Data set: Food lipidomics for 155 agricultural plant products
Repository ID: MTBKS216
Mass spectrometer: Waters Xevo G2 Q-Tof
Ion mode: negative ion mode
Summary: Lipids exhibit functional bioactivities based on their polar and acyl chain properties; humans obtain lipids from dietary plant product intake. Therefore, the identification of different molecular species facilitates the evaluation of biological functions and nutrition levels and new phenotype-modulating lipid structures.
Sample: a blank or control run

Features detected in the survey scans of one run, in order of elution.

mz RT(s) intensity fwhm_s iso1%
697.476 224 2.2e2 2 -
263.889 224 1.5e2 4 -
673.490 224 1.2e2 2 -
672.478 225 3.0e2 2 -
223.843 225 1.6e2 2 -
791.417 225 1.3e2 2 -
146.938 225 3.6e2 2 -
199.805 226 4.7e2 4 -
238.893 226 3.2e2 3 -
819.514 226 2.5e2 2 -
107.023 226 1.4e2 2 -
180.923 226 1.6e2 1 -
186.854 227 1.4e2 2 -
174.958 227 2.2e2 2 -
226.892 227 1.1e2 3 -
696.477 227 2.3e2 4 70
132.869 227 1.5e2 2 -
106.042 227 4.6e2 1 -
669.440 227 2.8e2 2 -
134.036 227 1.5e2 2 -
141.865 228 3.4e2 2 -
164.835 228 3.3e2 2 -
257.816 228 2.7e2 2 -
148.049 228 4.5e2 2 -
672.454 228 3.3e2 2 -
318.716 229 3.8e2 2 -
669.456 229 2.5e2 4 -
146.877 229 1.1e2 1 -
320.714 229 3.4e2 3 -
695.467 229 3.1e2 4 -
255.821 229 3.6e2 3 -
182.840 229 1.4e2 3 -
164.832 229 2.6e2 4 -
693.469 230 1.6e2 3 -
401.933 230 1.6e2 4 -
694.462 230 1.6e2 2 -
320.718 230 4.2e2 4 -
123.056 231 3.0e2 3 -
174.953 231 1.8e2 3 -
137.009 231 4.0e2 2 -
341.049 231 2.1e2 2 -
169.874 231 1.4e2 2 -
322.718 231 4.4e2 3 -
201.801 232 1.7e2 4 -
119.026 232 1.8e2 2 -
669.447 232 4.5e2 4 -
691.433 232 1.6e2 4 -
141.865 233 2.4e2 6 -
107.023 233 3.0e2 3 -
697.485 234 1.3e2 3 -
144.882 234 4.5e2 4 -
142.883 234 4.2e2 2 -
696.465 234 1.3e2 2 -
216.909 234 3.6e2 5 -
134.036 234 1.8e2 5 -
695.462 235 4.7e2 3 -
189.861 235 3.3e2 7 -
430.626 235 2.9e2 2 -
672.468 235 2.0e2 6 -
257.817 235 3.3e2 3 -
288.754 235 1.8e2 3 -
143.866 235 2.8e2 1 -
106.041 235 2.1e2 1 -
169.882 236 1.2e2 2 -
164.835 236 3.0e2 4 -
697.478 236 2.6e2 2 -
186.856 236 3.3e2 3 -
693.451 236 2.9e2 3 -
106.035 236 1.5e2 4 -
263.889 237 2.8e2 3 -
318.722 237 2.2e2 2 -
194.931 238 1.2e2 2 -
286.764 238 2.2e2 2 -
143.864 238 2.0e2 3 -
216.906 238 3.5e2 2 -
671.470 239 4.7e2 3 -
174.956 239 2.5e2 2 -
188.854 239 1.8e2 2 -
303.936 239 1.5e2 2 -
669.443 239 3.4e2 5 64
697.475 240 2.0e2 2 -
130.039 240 5.0e2 2 -
216.909 240 3.9e2 2 -
691.442 240 2.6e2 2 -
110.037 240 1.5e2 3 -
318.730 240 1.2e2 3 -
264.892 241 1.4e2 3 -
695.463 241 4.7e2 1 -
124.053 241 2.1e2 2 -
286.754 241 1.8e2 2 -
141.868 241 2.1e2 3 -
167.878 241 1.5e2 3 -
255.822 242 4.5e2 2 -
106.039 242 3.7e2 2 -
146.879 242 1.7e2 2 -
259.827 242 1.3e2 2 -
186.852 242 3.4e2 2 -
164.839 242 1.8e2 5 -
127.054 242 1.2e2 2 -
143.867 242 2.1e2 4 -
697.464 242 1.1e2 2 -
257.815 242 2.6e2 4 -
123.056 243 3.9e2 2 -
137.007 243 1.7e2 2 -
142.881 243 2.8e2 5 -
223.843 243 2.3e2 2 -
669.458 243 3.2e2 1 -
259.815 243 2.3e2 2 -
201.801 243 1.7e2 2 -
695.466 244 3.9e2 3 -
194.084 244 1.3e2 2 -
148.053 244 1.7e2 2 -
769.438 244 3.8e2 1 -
189.853 244 2.7e2 2 -
303.939 245 1.3e2 3 -
189.858 245 4.6e2 3 -
199.805 245 4.4e2 5 -
168.890 245 3.0e2 2 -
322.717 245 4.7e2 5 -
141.864 246 3.2e2 2 -
201.803 246 1.5e2 3 -
146.879 246 1.2e2 3 -
671.462 246 5.0e2 3 -
216.913 246 1.7e2 2 -
137.007 246 1.6e2 4 -
167.886 246 1.6e2 3 -
134.865 246 1.3e2 4 -
170.885 246 1.2e2 2 -
695.472 246 3.4e2 2 64
141.869 246 3.7e2 1 -
164.836 246 2.3e2 6 -
167.878 246 1.6e2 4 -
169.875 247 2.6e2 2 -
148.049 247 2.2e2 2 -
124.051 247 2.0e2 2 -
138.026 247 1.5e2 2 -
189.861 247 3.4e2 3 -
216.905 248 1.8e2 2 -
174.957 248 2.1e2 6 -
134.031 248 1.8e2 2 -
106.043 248 1.5e2 2 -
141.873 249 1.8e2 2 -
261.892 249 2.8e2 4 -
697.476 249 2.2e2 4 -
693.450 249 2.5e2 3 -
182.839 249 1.6e2 5 -
122.033 249 1.3e2 3 -
134.037 249 2.3e2 3 -
297.870 249 2.2e2 1 -
124.052 249 1.5e2 2 -
169.875 250 1.3e2 3 -
669.451 250 3.5e2 3 -
201.802 250 2.8e2 2 -
146.966 250 1.2e2 2 -
324.712 250 1.7e2 2 -
148.052 250 1.2e2 2 -
123.055 251 3.5e2 1 -
132.866 251 1.2e2 2 -
143.864 251 2.9e2 3 -
106.037 251 2.5e2 3 -
121.041 251 2.1e2 3 -
714.516 251 1.6e2 2 -
180.925 251 1.6e2 1 -
134.865 251 1.5e2 2 -
107.024 252 2.4e2 2 -
485.294 252 1.4e2 2 -
109.034 252 2.4e2 3 -
303.943 252 1.7e2 3 -
322.720 253 4.6e2 3 -
695.464 253 4.4e2 3 -
142.884 254 2.1e2 4 -
132.866 254 1.4e2 2 -
142.881 254 3.3e2 5 -
669.459 254 2.6e2 4 -
301.857 254 2.3e2 3 -
162.842 254 4.9e2 3 -
297.868 254 2.2e2 3 -
216.912 254 1.9e2 3 -
695.453 255 3.5e2 2 -
187.864 255 3.4e2 4 -
123.053 255 3.0e2 1 -
430.630 255 2.0e2 3 -
189.856 255 2.3e2 2 -
216.905 255 4.0e2 1 -
185.869 255 1.1e2 3 -
322.713 256 4.6e2 3 -
143.861 256 1.9e2 3 -
693.462 256 4.2e2 2 -
123.055 256 2.4e2 2 -
259.819 256 1.8e2 3 -
261.891 256 3.2e2 5 -
670.457 256 1.6e2 2 -
357.881 256 1.2e2 4 -
182.916 256 2.6e2 2 -
220.844 256 1.3e2 2 -
257.819 257 3.8e2 2 -
124.046 257 3.3e2 2 -
168.889 257 2.1e2 1 -
106.039 257 1.6e2 2 -
132.867 257 1.5e2 2 -
